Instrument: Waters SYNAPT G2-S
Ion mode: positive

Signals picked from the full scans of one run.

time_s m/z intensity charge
300 140.068 1.8e3 -
300 181.085 1.5e3 -
300 141.958 9.9e2 -
300 117.934 8.8e2 -
300 125.986 8.3e2 -
300 130.966 7.8e2 -
300 268.909 7.4e2 -
300 115.964 7.4e2 -
300 136.930 6.9e2 -
300 142.966 6.5e2 -
300 208.943 5.5e2 -
300 245.893 5.3e2 -
300 469.165 4.9e2 -
300 413.179 4.6e2 -
300 179.064 4.2e2 -
300 213.109 4.0e2 -
300 116.975 3.8e2 -
300 221.114 3.0e2 -
304 443.126 3.7e3 -
304 205.121 3.3e3 -
304 223.132 2.7e3 -
304 219.058 2.3e3 -
304 223.094 2.0e3 -
304 349.124 1.2e3 -
304 416.188 1.1e3 -
304 295.151 7.5e2 -
304 225.110 3.1e2 -
304 261.146 3.0e2 -
308 131.049 1.6e3 -
308 190.933 1.3e3 -
308 144.992 1.1e3 -
308 192.948 3.5e2 -
312 283.165 2.1e3 -
312 305.147 1.2e3 -
312 236.937 9.5e2 -
312 209.938 7.0e2 -
312 114.971 5.8e2 -
312 237.934 5.7e2 -
312 181.932 3.3e2 -
317 384.146 1.3e3 -
